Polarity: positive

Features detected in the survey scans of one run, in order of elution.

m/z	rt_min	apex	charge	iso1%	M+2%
184.994	11.20	1.9e1	-	-	-
559.174	11.20	1.5e1	-	-	-
354.278	11.20	3.5e1	-	-	-
143.968	11.21	2.2e1	-	-	-
338.294	11.21	1.8e1	-	-	-
130.971	11.21	1.7e1	-	-	-
497.324	11.22	5.6e1	-	-	-
632.201	11.22	3.7e1	-	-	-
601.275	11.22	2.1e1	-	-	-
548.292	11.23	1.0e1	-	-	-
158.004	11.23	1.0e1	-	-	-
139.995	11.24	3.1e1	-	-	-
338.283	11.24	2.2e1	-	-	-
636.209	11.24	1.8e1	-	-	-
528.250	11.24	9.1e0	-	-	-
532.361	11.25	3.6e1	-	-	-
261.227	11.25	3.1e1	-	-	-
632.214	11.25	2.2e1	-	-	-
637.198	11.25	1.7e1	-	-	-
563.193	11.25	1.5e1	-	-	-
559.185	11.26	2.9e1	-	-	-
560.392	11.26	4.5e1	-	-	-
115.969	11.26	1.9e1	-	-	-
471.158	11.26	1.3e1	-	-	-
355.291	11.27	2.1e1	-	-	-
300.985	11.27	1.2e1	-	-	-
282.104	11.27	1.1e1	-	-	-
560.384	11.28	4.6e1	-	-	-
558.180	11.28	3.2e1	-	-	-
100.514	11.28	2.8e1	-	-	-
1009.509	11.28	2.8e1	-	-	-
696.418	11.28	1.5e1	-	-	-
101.074	11.28	1.2e1	-	-	-
165.989	11.28	9.5e0	-	-	-
482.330	11.29	3.7e1	-	-	-
1024.598	11.29	2.0e1	-	-	-
546.377	11.30	5.3e1	-	-	-
527.243	11.30	4.6e1	-	-	-
1012.525	11.30	1.2e1	-	-	-
117.966	11.30	1.0e1	-	-	-
506.271	11.31	3.1e1	-	-	-
1011.546	11.31	2.7e1	-	-	-
229.057	11.31	2.5e1	-	-	-
1027.599	11.31	9.1e0	-	-	-
412.228	11.31	2.0e1	-	-	-
128.956	11.32	2.2e1	-	-	-
500.279	11.32	2.0e1	-	-	-
281.092	11.32	1.2e1	-	-	-
982.553	11.33	4.6e1	-	-	-
985.569	11.34	2.2e1	-	-	-
293.219	11.34	1.2e1	-	-	-
241.194	11.35	1.1e1	-	-	-
984.580	11.36	4.6e1	-	-	-
460.295	11.36	3.9e1	-	-	-
155.011	11.36	2.3e1	-	-	-
956.585	11.36	1.5e1	-	-	-
955.604	11.37	1.7e1	-	-	-
392.191	11.37	1.6e1	-	-	-
633.221	11.37	3.8e1	-	-	-
155.007	11.37	2.5e1	-	-	-
601.255	11.37	2.4e1	-	-	-
992.615	11.37	2.3e1	-	-	-
502.332	11.37	1.2e1	-	-	-
576.262	11.38	1.2e1	-	-	-
997.640	11.39	3.2e1	1	59	-
288.634	11.39	2.4e1	-	-	-
158.007	11.39	1.4e1	-	-	-
158.967	11.40	3.0e1	-	-	-
334.253	11.40	2.5e1	-	-	-
186.965	11.40	2.0e1	-	-	-
201.017	11.40	1.8e1	-	-	-
501.291	11.40	1.5e1	-	-	-
128.953	11.40	1.3e1	-	-	-
366.378	11.41	1.9e1	-	-	-
523.298	11.42	6.1e1	-	-	-
542.334	11.42	5.4e1	-	-	-
632.200	11.42	2.8e1	-	-	-
1039.700	11.42	2.2e1	-	-	-
289.635	11.42	1.3e1	-	-	-
141.968	11.42	5.8e1	-	-	-
111.524	11.42	2.4e1	-	-	-
259.213	11.42	2.1e1	-	-	-
102.096	11.42	1.4e1	-	-	-
528.263	11.42	1.1e1	-	-	-
1024.614	11.43	1.5e1	-	-	-
526.276	11.44	1.7e1	-	-	-
507.281	11.45	5.1e1	-	-	-
633.217	11.46	4.7e1	-	-	-
143.966	11.46	1.8e1	-	-	-
1026.595	11.46	1.6e1	-	-	-
184.992	11.47	2.3e1	-	-	-
992.620	11.47	2.0e1	-	-	-
243.223	11.47	1.9e1	-	-	-
562.390	11.47	1.1e1	-	-	-
101.072	11.48	1.3e1	-	-	-
497.322	11.48	6.0e1	-	-	-
581.288	11.48	2.8e1	-	-	-
115.972	11.48	2.1e1	-	-	-
560.192	11.48	1.8e1	-	-	-
140.998	11.48	1.1e1	-	-	-
569.249	11.49	3.2e1	-	-	-
1052.629	11.49	2.8e1	-	-	-
617.262	11.49	1.6e1	-	-	-
473.164	11.49	1.2e1	-	-	-
145.960	11.50	1.3e1	-	-	-
515.334	11.51	2.4e1	-	-	-
993.631	11.51	2.1e1	-	-	-
571.248	11.51	1.9e1	-	-	-
632.197	11.51	1.2e1	-	-	-
538.310	11.52	5.5e1	-	-	-
561.394	11.52	3.7e1	-	-	-
460.286	11.52	2.7e1	-	-	-
528.248	11.52	9.1e0	-	-	-
112.521	11.53	1.4e1	-	-	-
139.994	11.53	3.1e1	-	-	-
334.263	11.53	2.2e1	-	-	-
113.020	11.53	1.8e1	-	-	-
558.169	11.53	1.6e1	-	-	-
110.020	11.54	3.4e1	-	-	-
619.281	11.54	2.8e1	-	-	-
529.256	11.54	2.0e1	-	-	-
309.217	11.54	1.4e1	-	-	-
182.997	11.55	1.6e1	-	-	-
262.238	11.55	1.5e1	-	-	-
117.963	11.55	1.0e1	-	-	-
288.634	11.56	1.5e1	-	-	-
102.094	11.56	1.1e1	-	-	-
128.957	11.57	1.7e1	-	-	-
650.227	11.57	1.2e1	-	-	-
469.138	11.57	1.1e1	-	-	-
467.136	11.57	1.1e1	-	-	-
452.252	11.58	3.5e1	-	-	-
505.260	11.58	3.2e1	-	-	-
334.252	11.59	2.3e1	-	-	-
982.559	11.59	2.0e1	-	-	-
480.299	11.59	4.3e1	-	-	-
488.259	11.59	4.3e1	-	-	-
184.997	11.61	1.7e1	-	-	-
287.638	11.61	1.5e1	-	-	-
201.008	11.61	1.3e1	-	-	-
573.222	11.61	1.1e1	-	-	-
523.294	11.62	5.5e1	1	42	-
336.278	11.63	4.8e1	-	-	-
507.281	11.64	4.5e1	-	-	-
113.972	11.64	3.6e1	-	-	-
186.974	11.64	2.5e1	-	-	-
412.215	11.64	2.3e1	-	-	-
309.221	11.64	1.5e1	-	-	-
610.234	11.64	9.6e0	-	-	-
128.955	11.65	1.8e1	-	-	-
100.015	11.65	1.1e1	-	-	-
145.966	11.65	1.1e1	-	-	-
471.265	11.66	3.2e1	-	-	-
287.632	11.66	1.7e1	-	-	-
580.301	11.67	3.5e1	1	37	-
139.992	11.68	3.4e1	-	-	-
598.316	11.68	2.2e1	-	-	-
101.071	11.68	1.5e1	-	-	-
110.023	11.69	3.1e1	-	-	-
650.210	11.69	1.2e1	-	-	-
454.311	11.70	3.7e1	-	-	-
490.277	11.70	2.2e1	-	-	-
243.221	11.70	1.9e1	-	-	-
465.282	11.70	1.3e1	-	-	-
261.229	11.71	4.8e1	-	-	-
186.968	11.71	2.5e1	-	-	-
635.207	11.71	2.0e1	-	-	-
507.281	11.72	4.3e1	-	-	-
532.351	11.72	3.3e1	-	-	-
241.892	11.72	1.3e1	-	-	-
354.278	11.73	3.7e1	-	-	-
354.285	11.74	5.7e1	-	-	-
478.312	11.74	2.0e1	-	-	-
253.055	11.74	1.7e1	-	-	-
507.289	11.75	4.7e1	-	-	-
350.179	11.75	1.0e1	-	-	-
128.958	11.75	2.0e1	-	-	-
224.001	11.77	1.1e1	-	-	-
101.077	11.77	1.1e1	-	-	-
597.313	11.79	5.0e1	-	-	-
433.241	11.80	6.0e1	1	32	-
139.995	11.80	4.5e1	-	-	-
280.247	11.80	2.2e1	-	-	-
313.289	11.80	1.1e1	-	-	-
117.965	11.80	9.2e0	-	-	-
182.979	11.83	2.3e1	-	-	-
100.018	11.83	1.2e1	-	-	-
110.024	11.84	3.4e1	-	-	-
158.967	11.85	3.7e1	-	-	-
111.525	11.85	3.2e1	-	-	-
143.966	11.85	2.7e1	-	-	-
223.997	11.85	1.2e1	-	-	-
101.077	11.85	9.1e0	-	-	-
523.291	11.86	2.9e1	-	-	-
141.010	11.86	1.3e1	-	-	-
555.415	11.86	1.0e1	-	-	-
572.448	11.88	4.1e1	-	-	-
115.968	11.88	2.2e1	-	-	-
139.991	11.89	3.8e1	-	-	-
261.232	11.89	2.3e1	-	-	-
577.398	11.89	1.4e1	-	-	-
599.442	11.89	1.2e1	-	-	-
113.967	11.90	3.5e1	-	-	-
434.252	11.90	1.5e1	-	-	-
511.397	11.91	1.9e1	-	-	-
130.970	11.91	1.6e1	-	-	-
322.312	11.92	2.9e1	-	-	-
468.399	11.93	5.2e1	-	-	-
572.455	11.93	3.4e1	-	-	-
446.320	11.93	2.8e1	-	-	-
459.353	11.93	2.7e1	-	-	-
523.277	11.93	1.3e1	-	-	-
113.971	11.94	3.6e1	-	-	-
533.375	11.94	2.6e1	-	-	-
291.263	11.95	6.0e1	-	-	-
241.893	11.95	1.8e1	-	-	-
113.018	11.96	1.5e1	-	-	-
411.370	11.97	3.4e1	-	-	-
143.963	11.97	3.0e1	-	-	-
597.316	11.97	3.7e1	-	-	-
337.287	11.97	2.5e1	-	-	-
367.342	11.97	2.5e1	-	-	-
157.000	11.97	9.1e0	-	-	-
402.302	11.98	4.7e1	-	-	-
438.383	11.98	1.6e1	-	-	-
100.015	11.98	1.1e1	-	-	-
352.309	11.99	2.9e1	-	-	-
542.429	11.99	1.8e1	-	-	-
140.997	11.99	1.7e1	-	-	-
117.963	11.99	1.0e1	-	-	-
507.279	12.00	2.9e1	-	-	-
433.244	12.01	5.3e1	-	-	-
358.274	12.01	3.3e1	-	-	-
416.328	12.01	2.1e1	-	-	-
433.250	12.02	6.1e1	-	-	-
402.307	12.02	3.6e1	-	-	-
459.342	12.02	3.6e1	-	-	-
337.296	12.02	3.2e1	-	-	-
112.521	12.02	2.0e1	-	-	-
102.098	12.02	1.4e1	-	-	-
425.377	12.02	2.1e1	-	-	-
130.974	12.02	1.3e1	-	-	-
371.284	12.03	4.2e1	-	-	-
143.963	12.04	3.2e1	-	-	-
322.297	12.05	2.0e1	-	-	-
115.966	12.05	1.5e1	-	-	-
277.194	12.06	5.1e1	-	-	-
141.964	12.07	6.1e1	-	-	-
349.305	12.07	4.8e1	-	-	-
597.313	12.07	3.7e1	-	-	-
542.438	12.07	2.2e1	1	23	-
113.017	12.07	2.1e1	-	-	-
305.280	12.08	2.0e1	-	-	-
598.309	12.08	1.9e1	-	-	-
140.962	12.08	1.2e1	-	-	-
313.249	12.08	3.2e1	-	-	-
532.404	12.08	1.8e1	-	-	-
156.994	12.08	1.1e1	-	-	-
139.995	12.09	5.0e1	-	-	-
275.646	12.09	1.1e1	-	-	-
480.319	12.10	3.7e1	-	-	-
415.231	12.10	2.2e1	-	-	-
456.323	12.10	2.0e1	-	-	-
165.992	12.10	1.4e1	-	-	-
620.442	12.10	1.3e1	-	-	-
284.918	12.10	9.1e0	-	-	-
182.987	12.11	2.8e1	-	-	-
115.973	12.11	1.7e1	-	-	-
394.362	12.12	3.0e1	-	-	-
381.343	12.12	2.9e1	-	-	-
416.318	12.12	1.6e1	-	-	-
511.399	12.12	1.4e1	-	-	-
115.969	12.13	2.0e1	-	-	-
534.360	12.13	1.1e1	-	-	-
532.395	12.13	2.0e1	-	-	-
291.269	12.14	3.4e1	-	-	-
402.299	12.14	2.4e1	-	-	-
529.427	12.14	1.3e1	-	-	-
489.355	12.15	3.7e1	-	-	-
512.423	12.15	1.7e1	-	-	-
482.409	12.15	1.1e1	-	-	-
455.294	12.16	5.7e1	-	-	-
415.314	12.16	5.1e1	-	-	-
437.356	12.16	1.5e1	-	-	-
524.358	12.17	2.9e1	-	-	-
115.966	12.17	2.6e1	-	-	-
322.308	12.17	1.7e1	-	-	-
113.969	12.18	3.5e1	-	-	-
371.292	12.19	5.2e1	-	-	-
480.315	12.19	2.9e1	-	-	-
165.989	12.19	1.8e1	-	-	-
201.015	12.19	1.5e1	-	-	-
186.958	12.19	1.2e1	-	-	-
102.097	12.19	1.0e1	-	-	-
143.964	12.19	2.9e1	-	-	-
402.305	12.19	2.4e1	-	-	-
277.189	12.20	3.3e1	-	-	-
297.144	12.20	1.3e1	-	-	-
542.423	12.20	1.0e1	-	-	-
112.521	12.21	2.4e1	-	-	-
138.986	12.22	1.0e1	-	-	-
507.287	12.23	1.4e1	-	-	-
371.287	12.24	4.1e1	-	-	-
455.307	12.24	5.8e1	-	-	-
158.968	12.24	2.2e1	-	-	-
111.987	12.25	1.2e1	-	-	-
101.077	12.26	1.7e1	-	-	-
305.272	12.26	1.6e1	-	-	-
140.961	12.26	1.4e1	-	-	-
278.199	12.28	9.1e0	-	-	-
113.020	12.29	2.1e1	-	-	-
186.974	12.29	1.7e1	-	-	-
243.890	12.29	1.1e1	-	-	-
597.316	12.30	2.2e1	1	55	-
125.971	12.30	9.1e0	-	-	-
327.268	12.30	2.2e1	-	-	-
156.998	12.30	1.1e1	-	-	-
142.996	12.31	1.4e1	-	-	-
154.976	12.32	2.5e1	-	-	-
184.991	12.33	3.9e1	-	-	-
115.968	12.33	2.9e1	-	-	-
141.001	12.33	2.1e1	-	-	-
117.968	12.33	1.0e1	-	-	-
433.241	12.34	2.6e1	-	-	-
165.994	12.34	1.5e1	-	-	-
101.012	12.34	1.1e1	-	-	-
424.372	12.35	1.1e1	-	-	-
335.269	12.35	4.9e1	-	-	-
644.516	12.35	1.4e1	-	-	-
289.645	12.37	9.8e0	-	-	-
433.246	12.38	3.0e1	-	-	-
480.326	12.39	5.5e1	-	-	-
128.959	12.40	1.6e1	-	-	-
101.013	12.40	9.1e0	-	-	-
145.963	12.41	2.0e1	-	-	-
115.968	12.41	2.6e1	-	-	-
415.306	12.41	2.6e1	-	-	-
110.021	12.43	3.8e1	-	-	-
141.000	12.45	2.5e1	-	-	-
556.450	12.46	2.9e1	-	-	-
301.154	12.46	1.4e1	-	-	-
184.994	12.48	5.1e1	-	-	-
154.976	12.49	2.0e1	-	-	-
143.965	12.50	4.1e1	-	-	-
139.992	12.51	5.4e1	-	-	-
101.073	12.51	1.1e1	-	-	-
335.263	12.52	2.8e1	-	-	-
149.026	12.52	3.6e1	-	-	-
451.371	12.52	2.2e1	-	-	-
243.892	12.53	1.9e1	-	-	-
482.416	12.53	1.3e1	-	-	-
517.386	12.54	2.6e1	-	-	-
223.999	12.54	1.6e1	-	-	-
481.329	12.54	1.6e1	-	-	-
158.967	12.55	2.6e1	-	-	-
102.093	12.55	1.2e1	-	-	-
512.422	12.56	5.2e1	-	-	-
556.460	12.56	2.8e1	-	-	-
100.016	12.56	1.4e1	-	-	-
473.357	12.57	4.9e1	-	-	-
101.016	12.57	1.3e1	-	-	-
125.970	12.57	1.2e1	-	-	-
137.970	12.58	1.5e1	-	-	-
141.968	12.59	5.9e1	-	-	-
496.409	12.59	1.9e1	-	-	-
117.964	12.59	1.1e1	-	-	-
111.525	12.60	3.8e1	-	-	-
141.000	12.61	2.7e1	-	-	-
101.010	12.62	1.3e1	-	-	-
141.964	12.63	5.6e1	-	-	-
149.031	12.63	3.5e1	-	-	-
113.020	12.63	2.5e1	-	-	-
186.976	12.63	2.5e1	-	-	-
556.446	12.63	2.2e1	-	-	-
241.890	12.63	2.0e1	-	-	-
113.971	12.64	3.3e1	-	-	-
165.985	12.64	1.3e1	-	-	-
340.370	12.65	2.8e1	-	-	-
517.380	12.65	2.5e1	-	-	-
424.382	12.65	2.3e1	-	-	-
223.995	12.65	2.2e1	-	-	-
139.996	12.66	5.1e1	-	-	-
115.969	12.66	3.2e1	-	-	-
112.522	12.66	2.4e1	-	-	-
186.984	12.66	2.4e1	-	-	-
158.972	12.67	2.0e1	-	-	-
588.379	12.67	1.4e1	-	-	-
113.017	12.68	2.4e1	-	-	-
335.271	12.68	2.2e1	-	-	-
201.008	12.68	1.6e1	-	-	-
137.974	12.68	1.5e1	-	-	-
424.374	12.68	3.2e1	-	-	-
408.365	12.69	2.3e1	-	-	-
243.895	12.69	2.2e1	-	-	-
182.972	12.70	3.5e1	-	-	-
407.342	12.70	2.9e1	-	-	-
563.206	12.70	1.5e1	-	-	-
184.996	12.71	4.3e1	-	-	-
113.020	12.71	2.5e1	-	-	-
471.266	12.72	1.7e1	-	-	-
